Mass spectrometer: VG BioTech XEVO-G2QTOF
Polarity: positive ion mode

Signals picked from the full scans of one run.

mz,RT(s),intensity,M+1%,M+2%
130.009,858,1.9e2,-,-
183.989,858,1.3e2,-,-
142.955,859,2.4e2,-,-
171.993,859,1.5e2,-,-
169.974,859,1.4e2,-,-
130.006,859,1.5e2,-,-
187.962,859,1.4e2,-,-
164.950,860,2.0e2,-,-
275.887,860,1.5e2,-,-
164.944,860,1.8e2,-,-
146.936,861,4.1e2,-,-
159.970,861,4.0e2,-,-
184.986,861,3.3e2,-,-
114.965,861,1.6e2,-,-
133.949,861,1.6e2,-,-
97.967,862,4.0e2,-,-
100.929,862,1.5e2,-,-
131.970,862,1.4e2,-,-
184.991,863,2.2e2,-,-
156.971,863,1.8e2,-,-
178.950,865,2.4e2,-,-
145.951,865,1.5e2,-,-
182.965,865,1.4e2,-,-
258.887,865,1.9e2,-,-
147.932,865,1.5e2,-,-
182.988,866,3.4e2,-,-
158.001,866,2.6e2,-,-
169.975,866,1.4e2,-,-
184.981,866,1.7e2,-,-
182.961,866,1.4e2,-,-
140.994,868,2.3e2,-,-
182.978,868,1.9e2,-,-
153.128,868,1.4e2,-,-
139.962,868,3.4e2,-,-
195.949,868,1.6e2,-,-
145.956,869,2.1e2,-,-
139.967,869,1.9e2,-,-
182.960,870,1.8e2,-,-
154.965,870,1.7e2,-,-
145.953,870,2.2e2,-,-
161.968,871,2.8e2,-,-
241.882,871,1.4e2,-,-
142.960,872,3.8e2,-,-
149.930,872,1.6e2,-,-
178.949,872,1.4e2,-,-
184.985,874,2.7e2,-,-
275.888,874,1.5e2,-,-
142.957,874,2.7e2,-,-
147.929,874,1.3e2,-,-
96.961,875,3.2e2,-,-
159.962,875,2.2e2,-,-
89.941,875,1.8e2,-,-
147.932,875,1.5e2,-,-
156.965,876,2.2e2,-,-
184.988,876,2.0e2,-,-
159.970,877,4.4e2,-,-
130.011,877,1.6e2,-,-
154.964,877,1.6e2,-,-
97.969,877,4.3e2,-,-
258.884,877,1.8e2,-,-
178.949,877,1.4e2,-,-
89.939,878,1.7e2,-,-
147.929,878,1.7e2,-,-
100.931,878,1.6e2,-,-
164.949,878,1.7e2,-,-
156.965,879,3.1e2,-,-
136.952,879,2.0e2,-,-
241.884,880,1.4e2,-,-
142.962,880,3.1e2,-,-
178.945,880,1.4e2,-,-
191.939,880,1.3e2,-,-
182.958,880,1.8e2,-,-
130.005,880,1.5e2,-,-
131.969,880,1.3e2,-,-
128.970,881,1.3e2,-,-
142.956,882,2.3e2,-,-
158.001,883,2.2e2,-,-
145.952,883,2.2e2,-,-
100.933,883,1.4e2,-,-
186.979,884,1.4e2,17,-
202.951,884,1.4e2,-,-
136.953,884,2.0e2,-,-
182.963,884,2.6e2,-,-
195.949,884,1.6e2,-,-
130.011,884,1.3e2,-,-
142.993,885,1.6e2,-,-
136.956,885,1.8e2,-,-
153.130,886,1.9e2,-,-
114.970,886,1.6e2,-,-
136.948,887,1.7e2,-,-
140.996,887,1.6e2,-,-
213.917,888,1.3e2,-,-
89.936,888,1.7e2,-,-
156.962,889,2.2e2,-,-
154.967,889,1.5e2,-,-
184.986,889,3.4e2,-,-
161.971,889,1.6e2,-,-
96.961,891,3.7e2,-,-
187.963,892,1.2e2,-,-
89.940,892,1.6e2,-,-
182.988,892,3.9e2,-,-
178.946,892,2.6e2,-,-
140.995,893,1.4e2,-,-
100.930,893,1.3e2,-,-
153.127,894,1.3e2,-,-
156.966,894,3.4e2,-,-
275.894,894,1.7e2,-,-
136.954,894,1.5e2,-,-
169.977,895,1.4e2,-,-
182.982,895,3.0e2,-,-
195.952,896,1.4e2,-,-
213.928,896,1.4e2,-,-
